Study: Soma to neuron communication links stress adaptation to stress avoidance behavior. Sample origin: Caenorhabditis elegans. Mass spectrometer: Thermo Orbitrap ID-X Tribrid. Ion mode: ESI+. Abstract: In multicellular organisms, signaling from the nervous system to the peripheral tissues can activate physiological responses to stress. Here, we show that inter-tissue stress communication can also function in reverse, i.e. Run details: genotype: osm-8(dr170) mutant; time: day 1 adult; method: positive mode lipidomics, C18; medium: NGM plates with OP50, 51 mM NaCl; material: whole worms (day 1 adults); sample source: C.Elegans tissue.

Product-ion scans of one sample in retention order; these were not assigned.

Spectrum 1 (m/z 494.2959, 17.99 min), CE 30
#	peak_mz	Rel. Int.
1	102.128	100
2	75.059	53
3	97.065	52
4	88.112	51
5	123.080	44
6	55.086	41
7	74.943	41
8	324.139	40
9	61.937	40
10	138.155	40
11	194.962	38
12	246.855	38

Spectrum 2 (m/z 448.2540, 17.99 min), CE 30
#	peak_mz	Rel. Int.
1	88.112	100
2	102.127	12
3	155.091	9
4	246.042	9

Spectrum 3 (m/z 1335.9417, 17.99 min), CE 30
#	peak_mz	Rel. Int.
1	184.073	100
2	755.673	89
3	143.967	81
4	203.770	79

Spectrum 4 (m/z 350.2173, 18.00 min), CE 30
#	peak_mz	Rel. Int.
1	345.558	100
2	91.298	96
3	302.402	93

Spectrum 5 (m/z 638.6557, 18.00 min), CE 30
#	peak_mz	Rel. Int.
1	310.312	100
2	309.328	44
3	327.337	41
4	88.112	33
5	593.599	29
6	616.580	18

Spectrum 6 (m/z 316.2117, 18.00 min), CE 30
#	peak_mz	Rel. Int.
1	316.213	100
2	102.091	65
3	106.299	63
4	205.397	61
5	156.689	58
6	51.498	58
7	117.658	52

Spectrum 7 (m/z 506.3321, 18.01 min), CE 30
#	peak_mz	Rel. Int.
1	88.112	100
2	59.060	18
3	378.453	13
4	339.966	12

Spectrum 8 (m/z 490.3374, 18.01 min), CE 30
#	peak_mz	Rel. Int.
1	88.112	100
2	59.060	36
3	102.128	34
4	90.733	21
5	94.820	19

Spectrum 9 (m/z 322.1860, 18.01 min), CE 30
#	peak_mz	Rel. Int.
1	296.953	100
2	100.617	92
3	55.238	91
4	78.288	90
5	131.217	90
6	174.856	88
7	95.778	81

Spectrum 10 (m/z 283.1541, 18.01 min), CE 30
#	peak_mz	Rel. Int.
1	117.067	100
2	139.979	97
3	104.992	94

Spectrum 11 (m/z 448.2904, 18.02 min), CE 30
#	peak_mz	Rel. Int.
1	88.112	100
2	59.060	18
3	66.271	9
4	81.902	9
5	50.867	8

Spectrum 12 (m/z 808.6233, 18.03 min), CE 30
#	peak_mz	Rel. Int.
1	808.623	100
2	776.597	57
3	264.123	10
4	758.585	9
5	777.600	8
6	250.107	5
7	210.076	3
8	572.403	2
9	504.347	2
10	204.102	2
11	232.097	2
12	436.284	2
13	95.085	1
14	332.185	1
15	759.584	1
16	536.374	1
17	196.061	1
18	448.286	1
19	109.101	1
20	446.305	1
21	640.470	1
22	708.537	1
23	368.221	1
24	400.247	1
25	604.441	1
26	216.102	1
27	516.349	1
28	121.101	1
